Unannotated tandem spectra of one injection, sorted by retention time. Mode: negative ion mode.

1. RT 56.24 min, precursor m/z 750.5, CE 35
major (over 40%): 690.7 691.5
minor (up to 10%): 367.4 519.3 655.4 675.2 689.8 705.2 707.5 733.3 734.7

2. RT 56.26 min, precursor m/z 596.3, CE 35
major (over 40%): 536.3
minor (up to 10%): 465.3 550.3

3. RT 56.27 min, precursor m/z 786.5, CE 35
major (over 40%): 699.5 700.5
moderate (10 to 40%): 419.3
minor (up to 10%): 281.4 283.4 415.4 417.2 418.2 420.3 437.3 438.5

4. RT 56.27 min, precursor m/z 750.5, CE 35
major (over 40%): 690.4
minor (up to 10%): 691.0 733.0

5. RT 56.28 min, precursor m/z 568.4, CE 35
major (over 40%): 508.4
minor (up to 10%): 531.8

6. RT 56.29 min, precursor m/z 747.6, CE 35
major (over 40%): 688.7
minor (up to 10%): 618.1 645.9 661.8 687.5 730.3

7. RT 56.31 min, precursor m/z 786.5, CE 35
major (over 40%): 699.5 700.5
moderate (10 to 40%): 419.2
minor (up to 10%): 281.3 283.3 415.2 417.4 420.3 435.2 437.4

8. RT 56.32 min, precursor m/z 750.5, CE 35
major (over 40%): 690.5
moderate (10 to 40%): 689.9
minor (up to 10%): 227.3

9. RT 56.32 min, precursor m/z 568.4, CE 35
major (over 40%): 508.4
minor (up to 10%): 523.9 530.1 532.0

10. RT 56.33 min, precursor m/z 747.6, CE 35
major (over 40%): 688.7
moderate (10 to 40%): 687.8
minor (up to 10%): 313.2 419.5 661.4 702.1 704.4 726.1 730.7

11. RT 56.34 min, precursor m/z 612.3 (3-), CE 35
major (over 40%): 552.3
moderate (10 to 40%): 534.3
minor (up to 10%): 323.6 413.4 465.4 508.4 522.0 548.3 566.1

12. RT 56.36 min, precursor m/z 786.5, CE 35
major (over 40%): 699.4
moderate (10 to 40%): 419.4
minor (up to 10%): 281.3 283.3 415.3 417.3 435.4 437.4

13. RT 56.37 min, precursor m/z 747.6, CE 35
major (over 40%): 688.7
moderate (10 to 40%): 687.9
minor (up to 10%): 419.6 661.5 701.8

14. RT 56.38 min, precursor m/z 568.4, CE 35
major (over 40%): 508.3
minor (up to 10%): 476.4 529.8 532.1

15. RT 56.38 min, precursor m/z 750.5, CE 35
major (over 40%): 691.4
minor (up to 10%): 480.2 664.3 666.4 717.9 733.3

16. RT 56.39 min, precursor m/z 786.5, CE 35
major (over 40%): 700.6
moderate (10 to 40%): 420.5 699.9 701.6
minor (up to 10%): 279.3 282.3 284.2 417.3 418.4 419.5 437.2

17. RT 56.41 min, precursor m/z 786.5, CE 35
major (over 40%): 699.4
minor (up to 10%): 279.3 281.3 283.3 415.2 417.3 419.3 437.4

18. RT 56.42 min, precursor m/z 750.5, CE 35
major (over 40%): 691.6
moderate (10 to 40%): 664.0 691.0
minor (up to 10%): 255.4 579.4 608.4 617.1 645.2 690.2 715.0 727.2 733.1

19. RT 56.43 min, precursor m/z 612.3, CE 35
major (over 40%): 552.3
moderate (10 to 40%): 534.5 548.3
minor (up to 10%): 323.4 463.1 465.5 470.9 508.4 553.4 565.9 567.4 574.2 594.0 594.8 603.9

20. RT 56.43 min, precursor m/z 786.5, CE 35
major (over 40%): 700.4 701.5
moderate (10 to 40%): 419.4
minor (up to 10%): 281.6 282.5 283.2 416.0 417.3 418.2 420.2 437.7 457.3 678.4 699.2 749.8 756.6 758.1 770.2

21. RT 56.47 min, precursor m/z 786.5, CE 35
major (over 40%): 699.5
moderate (10 to 40%): 419.4
minor (up to 10%): 279.3 281.3 283.3 417.3 437.3

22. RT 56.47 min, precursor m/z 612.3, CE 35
major (over 40%): 552.3
moderate (10 to 40%): 508.4 534.4 548.4
minor (up to 10%): 199.2 291.3 323.3 463.5 481.2 489.4 535.5 551.3 565.9 566.6 567.3 582.4 583.2 594.1

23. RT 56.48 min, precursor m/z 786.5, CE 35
major (over 40%): 700.4 701.5
moderate (10 to 40%): 419.4 420.3 699.6
minor (up to 10%): 280.2 281.3 282.4 417.2 418.3 421.1 437.5 438.3

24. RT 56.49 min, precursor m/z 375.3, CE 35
major (over 40%): 225.2 237.1 245.2 302.3 357.3
moderate (10 to 40%): 196.2 227.1 271.2 288.3 329.2 331.0 337.1 339.2
minor (up to 10%): 129.1 176.0 243.1 338.0 346.4

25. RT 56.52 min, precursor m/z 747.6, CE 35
major (over 40%): 687.6

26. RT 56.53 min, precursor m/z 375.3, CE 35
major (over 40%): 225.2 237.2 245.2 302.3 357.3
moderate (10 to 40%): 164.0 227.0 250.1 274.3 288.4 337.1 339.1 358.1
minor (up to 10%): 224.3 315.1 331.2 338.0 346.4

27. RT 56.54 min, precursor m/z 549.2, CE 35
major (over 40%): 503.2
moderate (10 to 40%): 233.1 305.1 451.1 464.1 477.4 487.5 491.0 505.1 511.1 513.1 514.2 530.7
minor (up to 10%): 311.3 382.9 401.3 452.7 486.2

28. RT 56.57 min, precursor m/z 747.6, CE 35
major (over 40%): 687.6

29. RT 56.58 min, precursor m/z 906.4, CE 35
major (over 40%): 779.3 809.4 876.3
moderate (10 to 40%): 575.3 791.4 888.3
minor (up to 10%): 555.4 559.1 576.4 620.6 652.6 702.7 748.3 761.4 787.4 824.1 834.0 863.6

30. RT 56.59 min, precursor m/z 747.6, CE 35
major (over 40%): 689.6
minor (up to 10%): 311.2 662.7 703.9 705.3 706.2

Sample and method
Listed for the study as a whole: food metagenome, blank sample
MS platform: LTQ-FT (Thermo Fisher Scientific)
Sample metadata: organism: food metagenome; food: Bread
Dataset: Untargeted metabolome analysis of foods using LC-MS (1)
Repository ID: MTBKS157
